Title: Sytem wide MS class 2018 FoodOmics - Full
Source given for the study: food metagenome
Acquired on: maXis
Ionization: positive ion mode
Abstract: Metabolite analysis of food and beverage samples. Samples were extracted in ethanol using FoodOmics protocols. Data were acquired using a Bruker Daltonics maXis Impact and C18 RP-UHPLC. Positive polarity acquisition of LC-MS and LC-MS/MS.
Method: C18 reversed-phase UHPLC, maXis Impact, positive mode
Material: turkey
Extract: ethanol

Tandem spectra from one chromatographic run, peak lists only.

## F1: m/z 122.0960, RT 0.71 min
m/z (Th), intensity (%)
105.070, 100
103.054, 51
79.055, 33
105.045, 19
104.058, 14
106.074, 14
95.050, 6
77.038, 4

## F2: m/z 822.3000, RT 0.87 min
m/z (Th), intensity (%)
622.028, 100
402.115, 51
188.070, 40
245.077, 40
715.241, 31
531.157, 31
287.087, 26
614.189, 21
632.208, 21
374.118, 18
158.045, 16
356.107, 15
328.114, 14
615.195, 12
292.150, 12
203.138, 11
205.097, 11
804.293, 11
623.030, 11
532.163, 11
185.091, 11
716.234, 10

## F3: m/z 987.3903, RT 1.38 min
m/z (Th), intensity (%)
987.393, 100
156.077, 19
604.209, 18
475.167, 15
285.118, 12
346.122, 12
384.189, 9
703.281, 7
457.160, 5
513.235, 5
267.107, 4
328.117, 4
743.345, 4

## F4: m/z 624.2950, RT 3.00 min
m/z (Th), intensity (%)
622.029, 100
540.007, 10
558.017, 4
477.989, 4
215.139, 3
475.994, 2

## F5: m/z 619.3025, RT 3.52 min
m/z (Th), intensity (%)
288.120, 100
540.007, 77
173.129, 35
213.087, 31
477.991, 30
558.017, 26
185.092, 16
455.988, 16
475.996, 15
393.971, 15
289.123, 14
201.124, 14
415.973, 14
129.101, 12
240.134, 12
380.146, 11
413.977, 10
223.110, 9
251.102, 9
70.065, 9
86.097, 8
545.294, 8

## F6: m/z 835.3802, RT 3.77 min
m/z (Th), intensity (%)
186.122, 100
214.116, 72
628.337, 51
345.157, 22
791.399, 22
629.336, 21
175.116, 14
361.178, 12
835.385, 12
169.096, 11
187.125, 11
141.100, 9
215.119, 9
729.328, 8
792.400, 8
432.186, 8
104.052, 7
728.824, 6
474.212, 6
730.321, 6
290.143, 5
346.156, 5

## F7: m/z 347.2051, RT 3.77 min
m/z (Th), intensity (%)
347.204, 100
303.214, 40
345.178, 40
327.168, 26
105.069, 22
285.158, 17
328.172, 7
304.217, 6
216.111, 5
163.085, 5
262.187, 5
286.161, 5
217.120, 4
233.137, 4
231.122, 4
232.128, 4
301.201, 3
120.082, 3
205.098, 3
204.098, 2
175.085, 2
165.103, 2

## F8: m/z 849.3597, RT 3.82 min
m/z (Th), intensity (%)
244.090, 100
343.158, 55
587.226, 30
216.097, 28
344.146, 22
472.200, 20
700.310, 18
849.359, 17
245.075, 14
229.115, 13
588.226, 11
326.132, 9
201.122, 9
672.310, 8
507.208, 8
226.080, 8
457.226, 7
473.192, 7
263.140, 7
701.310, 7
358.158, 7
345.145, 5

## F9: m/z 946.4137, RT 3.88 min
m/z (Th), intensity (%)
684.279, 100
342.127, 58
797.361, 48
946.413, 43
441.199, 27
685.278, 26
703.324, 22
585.216, 21
567.204, 18
798.373, 18
666.266, 16
457.150, 14
556.223, 13
413.200, 12
343.133, 12
554.282, 12
470.181, 10
656.288, 9
227.100, 9
686.273, 8
779.337, 8
341.145, 7

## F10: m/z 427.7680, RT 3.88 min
m/z (Th), intensity (%)
216.121, 100
159.063, 29
123.116, 16
115.037, 12
217.127, 10
129.101, 6
99.045, 6
384.261, 6
186.125, 6
176.091, 5
242.136, 5
120.079, 5
81.069, 5
213.121, 5
188.072, 4
243.131, 4
86.097, 4
285.185, 4
84.079, 4
156.049, 4
199.107, 4
398.271, 4

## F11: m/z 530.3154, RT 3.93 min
m/z (Th), intensity (%)
229.117, 100
86.096, 72
201.122, 62
342.200, 33
189.122, 20
199.180, 15
230.120, 11
227.173, 11
202.125, 8
183.113, 7
87.099, 6
314.206, 6
343.204, 6
157.133, 4
455.283, 4
190.123, 4
302.208, 4
296.193, 3
156.102, 3
427.293, 3

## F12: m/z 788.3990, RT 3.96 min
m/z (Th), intensity (%)
600.284, 100
229.117, 66
487.202, 61
471.242, 56
342.199, 49
372.174, 48
243.134, 48
713.368, 44
259.090, 43
788.400, 40
358.158, 34
86.096, 34
601.287, 33
201.122, 27
215.137, 19
572.289, 18
714.371, 17
189.122, 14
373.178, 14
354.166, 14
488.202, 13
225.123, 13

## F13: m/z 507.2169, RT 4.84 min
m/z (Th), intensity (%)
177.032, 100
179.047, 36
317.157, 34
285.185, 26
131.044, 19
130.050, 15
162.021, 12
267.173, 10
283.166, 7
363.164, 7
144.009, 6
275.108, 6
243.138, 5
178.034, 5
221.070, 4
229.068, 4
235.118, 4
315.140, 4
215.105, 4
286.191, 4
247.080, 4

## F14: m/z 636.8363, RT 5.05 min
m/z (Th), intensity (%)
129.101, 100
86.097, 76
136.075, 73
201.123, 68
229.118, 55
260.142, 30
183.113, 18
202.124, 15
84.078, 13
137.078, 13
482.234, 12
533.798, 12
342.203, 12
130.105, 11
197.105, 11
251.104, 10
383.166, 10
611.279, 10
157.134, 10
513.286, 9
269.123, 8
197.165, 8

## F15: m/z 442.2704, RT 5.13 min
m/z (Th), intensity (%)
400.296, 100
398.281, 48
380.270, 30
401.299, 17
382.286, 15
399.283, 14
381.272, 9
383.288, 4
352.274, 3

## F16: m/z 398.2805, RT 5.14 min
m/z (Th), intensity (%)
382.286, 100
380.268, 85
398.283, 81
381.271, 45
352.270, 16
328.199, 12
354.296, 12
352.180, 11
128.072, 11

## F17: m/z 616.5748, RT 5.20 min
m/z (Th), intensity (%)
540.005, 100
558.016, 50
477.986, 45
136.074, 28
475.995, 26
86.095, 25
129.104, 23
455.992, 22
413.976, 20
166.087, 15
393.965, 13
373.972, 11
159.085, 11
351.958, 10
331.954, 9
311.162, 9

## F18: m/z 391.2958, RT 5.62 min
m/z (Th), intensity (%)
391.294, 100
373.286, 68
95.061, 34
374.292, 22
375.297, 8
96.064, 6
149.106, 5
288.170, 4

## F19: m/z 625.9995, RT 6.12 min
m/z (Th), intensity (%)
623.031, 100
624.032, 16
622.031, 16
541.009, 10
540.006, 6
559.020, 5
478.995, 3
413.977, 3
477.984, 3
393.969, 2

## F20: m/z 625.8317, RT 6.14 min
m/z (Th), intensity (%)
623.031, 100
622.029, 49
624.032, 16
540.004, 10
541.010, 9
477.991, 5
478.992, 4
475.993, 4
415.977, 4
559.023, 4
129.101, 4
558.016, 3
455.991, 3
351.959, 3
331.954, 3
413.976, 3
393.974, 2
267.939, 2

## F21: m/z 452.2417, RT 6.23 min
m/z (Th), intensity (%)
376.195, 100
452.241, 51
377.199, 23
280.265, 16
309.244, 11
320.137, 9
404.190, 6
378.200, 5
308.133, 5
281.268, 5
362.141, 4
450.202, 3

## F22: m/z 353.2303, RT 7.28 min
m/z (Th), intensity (%)
353.230, 100
183.099, 25
100.075, 9
351.301, 9
335.169, 4
337.208, 3
221.162, 3
333.152, 3

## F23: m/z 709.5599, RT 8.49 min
m/z (Th), intensity (%)
353.266, 100
379.282, 71
354.271, 31
380.286, 18
349.212, 13
350.214, 10
355.276, 3

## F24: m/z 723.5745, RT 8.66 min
m/z (Th), intensity (%)
379.283, 100
369.298, 86
367.282, 40
380.284, 23
370.302, 14
368.286, 11
381.293, 5

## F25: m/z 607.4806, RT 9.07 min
m/z (Th), intensity (%)
466.462, 100
467.466, 36
327.227, 19
328.233, 5
228.233, 4
468.483, 3
604.492, 3
448.454, 3

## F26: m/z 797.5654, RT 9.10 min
m/z (Th), intensity (%)
184.073, 100
80.948, 15
794.604, 10
381.294, 9
82.945, 8
795.607, 8
185.077, 8
437.194, 7
439.253, 6
125.000, 4
382.304, 2

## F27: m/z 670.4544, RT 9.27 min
m/z (Th), intensity (%)
670.456, 100
411.346, 5
440.340, 3
341.247, 3

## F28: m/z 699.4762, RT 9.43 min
m/z (Th), intensity (%)
699.476, 100

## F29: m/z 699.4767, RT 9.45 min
m/z (Th), intensity (%)
699.475, 100
184.074, 4

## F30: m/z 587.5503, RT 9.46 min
m/z (Th), intensity (%)
587.548, 100
558.014, 8
329.244, 5

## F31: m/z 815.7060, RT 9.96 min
m/z (Th), intensity (%)
184.073, 100
759.527, 20
146.980, 15
757.515, 13
760.538, 7
185.077, 6
815.698, 6
613.548, 6
226.951, 5

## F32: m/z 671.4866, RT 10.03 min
m/z (Th), intensity (%)
671.487, 100
357.273, 43
335.215, 7
669.461, 7
533.449, 5
503.364, 5
164.007, 5

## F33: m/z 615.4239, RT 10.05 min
m/z (Th), intensity (%)
615.424, 100
277.142, 11
613.339, 5
613.438, 4

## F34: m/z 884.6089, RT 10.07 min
m/z (Th), intensity (%)
884.607, 100

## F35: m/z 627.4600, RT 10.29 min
m/z (Th), intensity (%)
627.461, 100
291.193, 9
624.043, 9
184.885, 5
284.818, 4
216.917, 3
319.226, 3

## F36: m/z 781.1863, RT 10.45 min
m/z (Th), intensity (%)
781.185, 100
779.531, 8

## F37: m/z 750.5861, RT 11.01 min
m/z (Th), intensity (%)
750.586, 100
585.448, 10
611.478, 4

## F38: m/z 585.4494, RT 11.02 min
m/z (Th), intensity (%)
585.449, 100
337.271, 5

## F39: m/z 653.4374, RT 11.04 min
m/z (Th), intensity (%)
585.449, 100
586.453, 46
319.229, 15
587.456, 10
158.964, 7
226.947, 7
339.291, 7

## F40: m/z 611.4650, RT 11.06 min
m/z (Th), intensity (%)
611.464, 100
200.952, 6
609.457, 4

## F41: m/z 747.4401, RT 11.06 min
m/z (Th), intensity (%)
611.464, 100
184.073, 69
612.468, 49
185.077, 9
613.467, 7
744.588, 7
745.591, 5

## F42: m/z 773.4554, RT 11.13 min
m/z (Th), intensity (%)
637.481, 100
638.487, 49
639.480, 10
158.966, 3
90.978, 3
184.072, 3

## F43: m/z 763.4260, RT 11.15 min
m/z (Th), intensity (%)
637.479, 100
638.482, 34
639.486, 10
226.947, 7
707.489, 7
611.461, 4

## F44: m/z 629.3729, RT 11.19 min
m/z (Th), intensity (%)
629.373, 100
158.964, 12
226.949, 8
90.976, 7

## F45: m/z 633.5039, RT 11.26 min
m/z (Th), intensity (%)
633.508, 100
321.243, 11
630.563, 11
158.963, 10
226.948, 7
631.571, 7
631.492, 6
377.264, 5
562.467, 5

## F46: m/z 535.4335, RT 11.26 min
m/z (Th), intensity (%)
264.269, 100
282.281, 22
265.271, 12
535.434, 11
252.268, 9
256.263, 6
533.491, 5
90.976, 4
533.322, 4
283.284, 4

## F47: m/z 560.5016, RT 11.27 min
m/z (Th), intensity (%)
560.502, 100
158.964, 3

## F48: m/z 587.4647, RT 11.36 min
m/z (Th), intensity (%)
587.464, 100
587.547, 22
586.526, 3

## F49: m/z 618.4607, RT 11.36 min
m/z (Th), intensity (%)
560.503, 100
540.009, 43
561.502, 40
558.012, 20
477.989, 18
475.986, 15
351.956, 12
615.509, 12
615.574, 10
562.509, 10
393.970, 10
616.488, 9
616.586, 9

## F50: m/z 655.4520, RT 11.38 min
m/z (Th), intensity (%)
587.464, 100
588.468, 44
589.473, 8
90.977, 3
115.086, 3

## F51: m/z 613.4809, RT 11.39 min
m/z (Th), intensity (%)
613.480, 100
613.557, 3

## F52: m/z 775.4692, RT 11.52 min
m/z (Th), intensity (%)
639.496, 100
640.500, 53
641.504, 11
90.977, 2
337.275, 2

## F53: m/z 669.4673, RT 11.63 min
m/z (Th), intensity (%)
601.481, 100
602.483, 35
667.543, 18
603.487, 10
666.511, 10
226.954, 10
666.776, 6
158.960, 5
667.445, 5

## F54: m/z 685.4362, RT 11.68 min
m/z (Th), intensity (%)
685.436, 100

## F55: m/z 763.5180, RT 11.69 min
m/z (Th), intensity (%)
101.071, 100
692.530, 31
627.502, 18
226.953, 8
639.495, 8
693.545, 7
691.536, 5
628.492, 5
763.511, 4

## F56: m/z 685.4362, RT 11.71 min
m/z (Th), intensity (%)
685.436, 100

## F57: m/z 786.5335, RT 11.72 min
m/z (Th), intensity (%)
124.087, 100
125.083, 30
123.092, 11
663.455, 7
607.395, 5
551.334, 4
495.266, 3
122.092, 2
127.083, 2

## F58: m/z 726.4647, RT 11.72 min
m/z (Th), intensity (%)
685.437, 100
686.440, 51
687.443, 10

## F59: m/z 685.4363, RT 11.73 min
m/z (Th), intensity (%)
685.436, 100

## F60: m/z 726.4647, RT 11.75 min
m/z (Th), intensity (%)
685.436, 100
686.440, 54
687.443, 11

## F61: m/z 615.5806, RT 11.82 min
m/z (Th), intensity (%)
615.580, 100
615.497, 24

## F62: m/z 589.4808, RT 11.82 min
m/z (Th), intensity (%)
589.481, 100
587.547, 26
310.309, 11
309.325, 3

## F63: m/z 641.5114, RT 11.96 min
m/z (Th), intensity (%)
641.512, 100
311.297, 1
